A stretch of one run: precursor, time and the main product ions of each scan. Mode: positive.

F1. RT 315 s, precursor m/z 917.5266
(381.0491, 1000)
(388.0930, 955)
(168.0364, 924)
(190.0578, 879)
(709.7717, 879)
(498.9497, 818)
(486.0774, 803)
(586.7344, 803)
(799.3016, 773)
(387.2007, 758)

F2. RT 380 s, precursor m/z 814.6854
(184.0723, 1000)
(626.1743, 188)
(293.0878, 154)
(137.1320, 140)
(656.8994, 137)
(185.0770, 127)
(811.6520, 123)
(630.9036, 117)
(735.1006, 112)
(548.7769, 110)

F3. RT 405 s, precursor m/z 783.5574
(184.0723, 1000)
(187.1069, 136)
(135.0057, 130)
(527.8351, 128)
(420.2036, 125)
(208.0643, 113)
(185.0772, 109)
(414.8422, 104)
(546.8416, 104)
(647.3715, 104)

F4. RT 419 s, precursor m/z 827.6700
(184.0719, 1000)
(551.4859, 191)
(216.0622, 176)
(384.8924, 167)
(680.4509, 159)
(184.0967, 135)
(186.0751, 135)
(162.0480, 131)
(167.1691, 131)
(146.9845, 129)

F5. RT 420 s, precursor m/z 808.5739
(184.0728, 1000)
(808.5729, 136)
(185.0835, 115)
(382.1637, 101)
(606.5538, 101)
(177.0519, 96)
(207.9956, 91)
(539.8685, 91)
(354.1298, 90)
(669.6315, 90)

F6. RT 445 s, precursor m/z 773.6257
(184.0734, 1000)
(592.5625, 161)
(633.5940, 161)
(185.0739, 115)
(631.5577, 109)
(264.3031, 105)
(758.6825, 103)
(574.5776, 99)
(107.0843, 96)
(298.0294, 96)

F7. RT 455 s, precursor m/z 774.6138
(184.0729, 1000)
(185.0770, 249)
(631.5702, 142)
(104.1081, 131)
(592.5559, 125)
(98.9863, 116)
(159.1111, 113)
(218.9176, 105)
(574.5448, 104)
(139.0688, 97)

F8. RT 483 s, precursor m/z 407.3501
(184.0722, 1000)
(124.9987, 174)
(86.0936, 154)
(405.3626, 152)
(252.8036, 138)
(151.0100, 136)
(240.0944, 132)
(267.9774, 132)
(405.1825, 123)
(264.2697, 116)

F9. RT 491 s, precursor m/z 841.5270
(184.0728, 1000)
(659.6002, 166)
(578.5228, 165)
(204.0851, 158)
(782.5687, 146)
(656.5925, 126)
(185.0762, 122)
(146.9786, 121)
(579.5333, 121)
(839.6282, 113)

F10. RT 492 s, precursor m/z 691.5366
(550.5202, 1000)
(184.0724, 291)
(308.2935, 242)
(282.2726, 240)
(551.5187, 222)
(550.6209, 207)
(550.5691, 196)
(547.4852, 167)
(185.9938, 163)
(552.5298, 163)

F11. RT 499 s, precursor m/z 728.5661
(184.0713, 1000)
(339.2892, 327)
(542.4971, 262)
(668.4866, 256)
(185.0751, 240)
(726.5186, 221)
(146.9817, 217)
(666.4927, 213)
(589.5673, 206)
(340.2929, 192)

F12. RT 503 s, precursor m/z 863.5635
(184.0748, 1000)
(603.5369, 534)
(604.5350, 302)
(605.5513, 294)
(602.5239, 211)
(185.0740, 189)
(601.5144, 182)
(659.5793, 168)
(97.1123, 164)
(120.9645, 160)

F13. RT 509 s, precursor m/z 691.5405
(184.0730, 1000)
(550.5170, 706)
(551.5250, 198)
(552.5305, 148)
(549.4916, 91)
(124.9955, 79)
(553.5362, 78)
(284.2952, 73)
(542.9114, 73)
(551.3198, 70)

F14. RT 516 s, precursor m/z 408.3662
(184.0720, 1000)
(264.2700, 486)
(185.0768, 274)
(262.2601, 159)
(265.2697, 142)
(195.1561, 138)
(191.1777, 132)
(124.0958, 126)
(391.3426, 126)
(195.1184, 124)

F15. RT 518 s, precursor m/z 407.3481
(184.0729, 1000)
(264.2673, 398)
(265.2712, 160)
(185.0778, 158)
(124.9994, 147)
(263.2735, 101)
(102.0877, 94)
(374.2585, 86)
(121.1003, 85)
(205.9739, 82)

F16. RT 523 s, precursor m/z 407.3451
(184.0736, 1000)
(264.2696, 821)
(405.3450, 149)
(224.1664, 139)
(222.1116, 125)
(82.0619, 123)
(331.2072, 117)
(140.0622, 113)
(142.1212, 113)
(184.9949, 111)

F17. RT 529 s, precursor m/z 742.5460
(184.0727, 1000)
(603.5349, 410)
(605.5521, 360)
(604.5376, 138)
(599.5062, 134)
(601.5171, 129)
(602.5274, 100)
(95.0807, 83)
(606.5596, 82)
(742.5551, 80)

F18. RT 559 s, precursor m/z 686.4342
(184.0728, 1000)
(686.4384, 502)
(95.0858, 304)
(177.1140, 254)
(275.0623, 240)
(543.5107, 240)
(86.0918, 237)
(99.0754, 230)
(300.2784, 223)
(165.1680, 216)

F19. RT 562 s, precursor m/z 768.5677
(184.0733, 1000)
(624.5087, 149)
(627.5312, 148)
(625.5093, 140)
(623.5064, 99)
(628.5326, 87)
(341.3047, 65)
(185.0794, 63)
(354.2756, 52)
(186.0708, 51)

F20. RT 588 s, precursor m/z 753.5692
(184.0727, 1000)
(725.5563, 128)
(361.2740, 58)
(726.5637, 57)
(697.4761, 56)
(703.5645, 52)
(613.5398, 47)
(185.0749, 44)
(363.2849, 44)
(611.5457, 41)

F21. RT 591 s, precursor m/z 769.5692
(184.0733, 1000)
(627.5309, 215)
(629.5398, 121)
(766.5466, 102)
(666.4738, 97)
(758.5695, 92)
(767.5356, 89)
(628.5394, 87)
(146.9848, 83)
(631.5670, 75)

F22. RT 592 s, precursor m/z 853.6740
(184.0733, 1000)
(783.5636, 354)
(305.9848, 327)
(851.6595, 305)
(268.0032, 239)
(850.5583, 223)
(782.5549, 212)
(850.6824, 203)
(83.0806, 192)
(125.0030, 190)

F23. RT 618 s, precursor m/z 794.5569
(184.0727, 1000)
(605.5539, 299)
(666.4794, 198)
(186.0761, 178)
(651.5295, 172)
(735.5318, 172)
(725.5529, 152)
(185.0773, 150)
(146.9792, 144)
(791.5429, 141)

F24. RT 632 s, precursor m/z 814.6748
(184.0728, 1000)
(207.9969, 232)
(185.0753, 174)
(146.9798, 146)
(812.6008, 136)
(604.6006, 110)
(264.2697, 109)
(810.5997, 97)
(616.5940, 96)
(811.6727, 79)

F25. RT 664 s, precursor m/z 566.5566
(264.2706, 1000)
(282.2819, 334)
(310.3107, 257)
(281.2935, 199)
(265.2714, 186)
(252.2739, 134)
(284.2955, 107)
(292.3044, 99)
(311.3138, 99)
(309.3230, 98)

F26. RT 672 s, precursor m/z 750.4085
(709.3810, 1000)
(710.3853, 633)
(711.3823, 561)
(712.3845, 172)
(184.0715, 69)
(710.5179, 43)
(747.4962, 41)
(164.0026, 32)
(748.5402, 30)
(122.1021, 28)

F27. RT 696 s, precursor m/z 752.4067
(709.3776, 1000)
(710.3843, 632)
(711.3813, 607)
(712.3844, 334)
(117.0910, 133)
(147.9836, 122)
(748.6672, 118)
(142.9466, 115)
(752.4029, 115)
(291.2321, 113)

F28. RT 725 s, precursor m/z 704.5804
(184.0722, 1000)
(339.2887, 106)
(133.0911, 85)
(321.2766, 85)
(132.9604, 76)
(311.8831, 76)
(566.1428, 76)
(101.0680, 69)
(82.8870, 66)
(105.1106, 64)

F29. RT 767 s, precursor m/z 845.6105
(845.6065, 1000)
(780.5566, 312)
(297.0962, 274)
(280.0827, 263)
(842.6444, 194)
(203.1194, 177)
(118.9658, 174)
(298.1051, 174)
(184.0789, 159)
(281.1016, 159)

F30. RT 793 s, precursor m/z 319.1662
(319.1659, 1000)
(213.1124, 453)
(237.1141, 276)
(278.1419, 173)
(212.1064, 128)
(249.1149, 111)
(104.0492, 108)
(304.7345, 105)
(166.0888, 102)
(107.0552, 99)

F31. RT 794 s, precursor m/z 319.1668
(319.1665, 1000)
(237.1138, 462)
(213.1125, 381)
(238.1042, 292)
(251.1345, 238)
(278.1370, 232)
(212.1027, 151)
(214.1186, 151)
(109.0766, 137)
(301.1746, 137)

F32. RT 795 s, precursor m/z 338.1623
(296.1517, 1000)
(172.0862, 272)
(336.1885, 248)
(197.0713, 244)
(213.1126, 217)
(297.1555, 205)
(298.1510, 188)
(254.1373, 180)
(320.1714, 178)
(255.1305, 176)

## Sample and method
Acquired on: maXis
Run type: blank
Project: 3D WinCF Tubes
